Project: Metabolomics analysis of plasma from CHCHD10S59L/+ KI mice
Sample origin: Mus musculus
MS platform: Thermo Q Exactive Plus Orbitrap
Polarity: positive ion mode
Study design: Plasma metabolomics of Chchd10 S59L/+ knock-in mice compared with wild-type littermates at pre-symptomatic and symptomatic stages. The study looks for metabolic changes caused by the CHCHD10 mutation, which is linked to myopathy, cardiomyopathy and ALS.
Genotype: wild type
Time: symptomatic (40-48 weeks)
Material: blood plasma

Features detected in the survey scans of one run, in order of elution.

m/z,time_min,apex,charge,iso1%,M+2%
499.293,2.69,5.7e5,-,-,-
481.283,2.70,4.8e5,-,-,-
283.166,2.70,2.5e5,-,-,-
393.222,2.70,2.4e5,-,-,-
447.233,2.71,6.1e5,-,-,-
561.359,2.71,4.7e5,-,-,-
600.509,2.72,5.5e5,-,-,-
131.163,2.72,2.7e5,-,-,-
83.061,2.73,1.7e6,-,-,-
284.332,2.73,1.5e6,1,19,-
599.505,2.73,1.4e6,-,-,-
530.342,2.73,4.4e5,1,37,-
244.191,2.73,3.9e5,-,-,-
223.107,2.74,3.2e5,-,-,-
301.177,2.75,5.1e5,1,16,-
185.165,2.75,2.9e5,-,-,-
231.135,2.75,2.6e5,-,-,-
169.076,2.76,2.1e6,-,-,-
226.155,2.76,5.7e5,-,-,-
237.106,2.77,4.7e5,-,-,-
368.354,2.78,1.0e6,-,-,-
427.118,2.78,8.6e5,1,20,-
244.166,2.78,4.0e5,-,-,-
549.418,2.78,3.3e5,2,64,-
184.097,2.78,3.3e5,-,-,-
170.080,2.78,2.7e5,-,-,-
268.151,2.78,6.8e5,-,-,-
319.275,2.78,4.6e5,-,-,-
223.093,2.79,1.0e6,-,-,-
273.182,2.79,1.4e6,-,-,-
261.145,2.79,2.6e5,-,-,-
197.165,2.80,3.6e5,-,-,-
176.071,2.81,1.7e6,-,-,-
462.165,2.81,2.9e5,1,28,-
163.031,2.82,1.4e6,1,13,34
387.175,2.82,6.9e5,1,26,-
371.373,2.82,5.4e5,1,20,-
375.175,2.82,4.9e5,-,-,-
256.074,2.82,4.9e5,-,-,-
402.359,2.82,3.8e5,1,29,-
128.063,2.82,3.2e5,-,-,-
222.098,2.82,2.9e5,-,-,-
369.357,2.82,2.6e5,-,-,-
181.042,2.82,6.0e5,1,15,30
179.026,2.82,4.0e5,-,-,-
604.540,2.82,3.2e5,1,34,-
140.992,2.83,3.2e5,-,-,-
142.078,2.84,4.3e5,-,-,-
138.995,2.84,9.9e5,-,-,-
343.341,2.84,7.2e5,1,15,-
400.207,2.84,2.4e5,-,-,-
74.097,2.85,1.8e6,-,-,-
112.051,2.85,1.0e6,-,-,-
389.191,2.85,9.3e5,-,-,-
603.537,2.85,7.8e5,-,-,-
601.521,2.85,4.4e5,-,-,-
372.200,2.85,3.1e5,-,-,-
72.082,2.87,4.0e5,-,-,-
221.129,2.88,3.0e5,-,-,-
281.151,2.90,2.7e5,-,-,-
166.073,2.92,1.6e6,-,-,-
275.161,2.92,9.8e5,-,-,-
112.076,2.92,6.9e5,-,-,-
575.505,2.92,6.6e5,-,-,-
359.143,2.92,3.3e5,-,-,-
165.103,2.92,2.8e5,-,-,-
190.050,2.93,6.8e5,-,-,-
562.306,2.93,8.7e5,-,-,-
217.119,2.93,5.6e5,1,10,-
412.145,2.94,4.1e5,-,-,-
397.256,2.94,3.1e5,-,-,-
258.117,2.94,2.9e5,-,-,-
564.302,2.94,2.7e5,-,-,-
88.076,2.95,1.9e6,-,-,-
127.073,2.95,3.3e5,-,-,-
576.509,2.95,3.0e5,-,-,-
563.309,2.96,3.6e5,-,-,-
211.070,2.97,3.2e5,-,-,-
142.078,2.99,8.8e5,-,-,-
116.062,2.99,4.8e5,-,-,-
244.083,2.99,2.8e5,-,-,-
226.100,3.00,5.1e5,-,-,-
138.995,3.00,8.5e5,-,-,-
141.070,3.00,4.7e5,1,18,-
410.212,3.00,3.3e5,-,-,-
371.229,3.00,2.7e5,-,-,-
388.255,3.01,1.6e6,-,-,-
407.201,3.01,1.3e6,1,27,-
435.396,3.01,1.1e6,-,-,-
142.078,3.01,1.1e6,-,-,-
115.055,3.01,1.1e6,-,-,-
209.073,3.01,9.3e5,1,19,-
236.084,3.01,2.5e5,-,-,-
153.028,3.02,1.0e6,1,14,-
238.144,3.02,3.4e5,-,-,-
117.070,3.02,7.1e5,-,-,-
179.026,3.02,3.8e5,-,-,-
436.399,3.02,3.4e5,-,-,-
389.258,3.02,2.9e5,1,39,-
140.992,3.02,2.7e5,-,-,-
